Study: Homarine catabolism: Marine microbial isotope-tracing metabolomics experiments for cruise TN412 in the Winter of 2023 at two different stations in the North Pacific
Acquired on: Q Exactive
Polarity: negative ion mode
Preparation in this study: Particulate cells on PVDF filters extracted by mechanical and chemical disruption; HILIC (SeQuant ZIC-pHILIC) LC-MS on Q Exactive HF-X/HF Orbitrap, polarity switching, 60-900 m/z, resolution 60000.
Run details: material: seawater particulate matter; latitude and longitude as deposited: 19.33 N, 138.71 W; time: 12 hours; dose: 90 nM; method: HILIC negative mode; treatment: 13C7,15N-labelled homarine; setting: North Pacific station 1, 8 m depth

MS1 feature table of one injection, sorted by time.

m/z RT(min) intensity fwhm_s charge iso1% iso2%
169.917 11.38 4.2e4 4 - - -
164.835 11.40 4.5e5 3 - - -
195.811 11.40 3.5e5 4 - - -
199.805 11.40 2.5e5 3 - - -
76.990 11.40 2.3e5 5 - - -
61.017 11.40 1.9e5 7 - - -
150.066 11.40 1.7e5 9 - - -
150.950 11.40 1.7e5 5 - - -
98.024 11.40 1.5e5 78 - - -
170.833 11.40 1.3e5 6 - - -
152.947 11.40 8.5e4 6 - - -
172.830 11.40 6.9e4 5 - - -
208.941 11.40 6.4e4 5 - - -
74.961 11.40 5.8e4 4 - - -
210.938 11.40 5.2e4 4 - - -
168.836 11.41 9.5e4 5 - - -
160.051 11.41 8.5e4 19 - - -
190.943 11.41 6.1e4 4 - - -
203.093 11.41 5.3e4 11 - - -
151.951 11.41 4.9e4 4 - - -
115.003 11.43 3.8e5 9 - - -
140.965 11.43 1.3e5 5 - - -
115.039 11.43 7.3e4 25 - - -
169.051 11.43 4.9e4 26 - - -
164.082 11.43 4.2e4 19 - - -
256.237 11.43 4.1e4 16 - - -
230.105 11.43 4.1e4 18 - - -
129.018 11.45 3.0e5 9 - - -
92.024 11.46 4.1e5 13 - - -
82.029 11.46 2.4e5 9 - - -
85.028 11.46 1.4e5 10 - - -
61.027 11.46 5.0e4 9 - - -
214.080 11.48 1.0e5 12 - - -
95.979 11.48 8.9e4 8 - - -
166.054 11.52 3.3e5 153 - - -
156.000 11.52 8.4e4 78 - - -
115.029 11.52 4.9e4 14 - - -
243.099 11.52 4.6e4 16 - - -
300.924 11.56 5.2e4 14 - - -
129.055 11.59 4.8e4 34 - - -
61.017 11.60 1.7e5 8 - - -
220.945 11.60 4.1e4 18 - - -
61.001 11.62 2.4e5 7 - - -
88.039 11.65 6.5e4 9 - - -
169.098 11.65 4.8e4 35 - - -
95.975 11.67 2.2e5 15 - - -
61.027 11.67 6.7e4 19 - - -
173.977 11.67 4.5e4 20 - - -
232.925 11.68 5.4e4 9 - - -
128.032 11.70 4.3e5 5 - - -
96.976 11.70 2.7e5 14 - - -
208.934 11.70 1.5e5 10 - - -
78.966 11.70 8.4e4 12 - - -
152.970 11.70 5.5e4 10 - - -
215.010 11.70 4.5e4 38 - - -
134.960 11.72 2.5e5 16 1 10 20
122.035 11.72 2.1e5 10 - - -
194.906 11.72 1.2e5 12 - - -
173.957 11.72 9.6e4 8 - - -
174.954 11.72 6.7e4 8 - - -
192.951 11.72 5.9e4 18 - - -
174.940 11.72 5.4e4 14 - - -
155.946 11.72 4.2e4 9 - - -
154.947 11.73 4.4e5 10 - - -
95.979 11.73 4.0e5 14 - - -
96.984 11.73 8.5e4 12 - - -
210.932 11.73 7.8e4 8 - - -
77.968 11.73 6.4e4 25 - - -
156.943 11.73 4.2e4 9 - - -
71.013 11.75 2.6e5 12 - - -
61.017 11.75 1.3e5 8 - - -
170.996 11.75 6.9e4 20 - - -
79.956 11.75 5.6e4 10 - - -
61.001 11.76 3.7e5 36 - - -
214.081 11.76 1.1e5 30 - - -
249.970 11.76 8.1e4 78 - - -
61.004 11.76 6.0e4 15 - - -
130.027 11.76 4.3e4 12 - - -
127.025 11.78 4.4e4 8 - - -
155.036 11.83 4.8e4 13 - - -
135.982 11.90 4.0e4 40 - - -
61.017 11.92 3.3e5 7 - - -
121.040 11.92 1.1e5 18 - - -
140.046 11.92 6.8e4 11 - - -
112.039 11.92 4.7e4 12 - - -
211.912 11.92 4.6e4 6 - - -
239.105 11.92 4.6e4 44 - - -
158.035 11.92 4.4e4 19 - - -
95.060 11.92 4.0e4 13 - - -
61.017 11.93 2.6e5 6 - - -
149.046 11.93 1.3e5 27 - - -
149.054 11.93 4.3e4 9 - - -
107.037 11.95 5.4e4 8 - - -
117.020 11.97 4.6e4 9 - - -
127.050 12.00 6.9e4 20 - - -
148.062 12.00 4.1e4 32 - - -
137.071 12.01 4.3e4 18 - - -
145.061 12.03 2.2e5 12 - - -
276.103 12.06 1.0e5 11 - - -
347.033 12.06 6.1e4 9 - - -
289.042 12.07 1.2e5 9 - - -
118.040 12.10 4.1e5 50 - - -
122.035 12.10 2.9e5 6 - - -
61.001 12.10 2.4e5 6 - - -
121.040 12.10 1.4e5 19 - - -
119.024 12.10 1.2e5 25 - - -
156.056 12.10 1.0e5 7 - - -
135.067 12.10 1.0e5 6 - - -
119.060 12.10 9.2e4 50 - - -
185.083 12.10 9.0e4 27 - - -
196.062 12.10 7.1e4 12 - - -
108.039 12.10 7.0e4 26 - - -
228.089 12.10 5.8e4 7 - - -
143.036 12.10 5.3e4 14 - - -
176.083 12.10 4.7e4 18 - - -
93.045 12.10 4.5e4 60 - - -
230.105 12.10 4.5e4 48 - - -
89.013 12.12 1.4e5 6 - - -
214.081 12.12 1.1e5 28 - - -
115.029 12.12 4.7e4 33 - - -
91.021 12.15 1.4e5 49 - - -
151.039 12.17 5.1e4 55 - - -
363.079 12.18 6.8e4 9 - - -
129.055 12.18 4.6e4 39 - - -
342.113 12.23 8.3e4 12 - - -
121.029 12.24 3.0e5 10 1 13 -
76.003 12.24 5.1e4 7 - - -
80.964 12.27 3.9e5 57 - - -
91.021 12.27 1.6e5 22 - - -
288.958 12.27 4.8e4 9 - - -
121.029 12.29 3.6e5 6 - - -
84.019 12.29 8.1e4 50 - - -
61.027 12.29 6.2e4 54 - - -
94.040 12.29 5.5e4 47 - - -
174.974 12.29 5.3e4 16 - - -
253.925 12.29 4.2e4 16 - - -
214.081 12.31 1.4e5 107 - - -
92.049 12.31 1.2e5 155 - - -
107.037 12.31 5.4e4 12 - - -
61.005 12.31 4.4e4 7 - - -
61.036 12.32 7.5e4 28 - - -
180.958 12.32 6.2e4 28 - - -
230.967 12.32 5.0e4 32 - - -
100.985 12.34 7.6e4 155 - - -
200.953 12.34 4.2e4 7 - - -
169.051 12.35 5.7e4 29 - - -
159.030 12.35 4.6e4 52 - - -
90.009 12.37 3.2e5 67 - - -
121.040 12.37 2.0e5 22 - - -
146.054 12.37 6.8e4 27 - - -
188.094 12.37 4.3e4 19 - - -
115.014 12.37 4.3e4 6 - - -
155.036 12.40 5.1e4 16 - - -
346.056 12.40 4.8e4 11 - - -
241.085 12.40 4.2e4 10 - - -
255.923 12.40 4.1e4 9 - - -
122.035 12.41 3.2e5 21 - - -
174.067 12.41 8.5e4 15 - - -
95.060 12.41 4.8e4 47 - - -
237.089 12.41 4.1e4 20 - - -
164.082 12.43 6.8e4 9 - - -
143.035 12.43 5.4e4 16 - - -
243.100 12.43 4.8e4 42 - - -
157.012 12.44 5.0e4 44 - - -
288.958 12.44 4.5e4 6 - - -
221.943 12.44 4.3e4 19 - - -
283.638 12.44 4.0e4 216 - - -
61.017 12.46 2.8e5 10 - - -
61.004 12.46 5.5e4 13 - - -
174.940 12.46 5.0e4 39 - - -
176.082 12.48 5.4e4 25 - - -
200.057 12.48 5.1e4 25 - - -
110.024 12.49 4.0e4 26 - - -
140.965 12.51 1.8e5 98 - - -
198.956 12.51 8.9e4 77 - - -
63.999 12.51 7.2e4 219 - - -
221.445 12.51 5.8e4 14 - - -
238.949 12.51 5.2e4 108 - - -
137.940 12.52 4.7e4 23 - - -
121.051 12.54 4.7e5 82 - - -
136.051 12.54 4.7e5 27 - - -
82.029 12.54 4.6e5 26 - - -
82.040 12.54 4.5e5 26 - - -
122.035 12.54 4.3e5 7 - - -
134.035 12.54 3.9e5 53 - - -
123.055 12.54 3.4e5 63 - - -
171.067 12.54 3.4e5 26 - - -
150.067 12.54 3.1e5 47 - - -
95.024 12.54 3.0e5 27 - - -
124.051 12.54 2.7e5 25 - - -
147.067 12.54 2.6e5 30 - - -
162.067 12.54 2.6e5 30 - - -
111.055 12.54 2.4e5 22 - - -
107.024 12.54 2.4e5 60 - - -
189.078 12.54 1.9e5 45 - - -
96.056 12.54 1.6e5 41 - - -
99.019 12.54 1.6e5 24 - - -
89.013 12.54 1.5e5 4 - - -
135.055 12.54 1.2e5 4 - - -
108.056 12.54 1.1e5 68 - - -
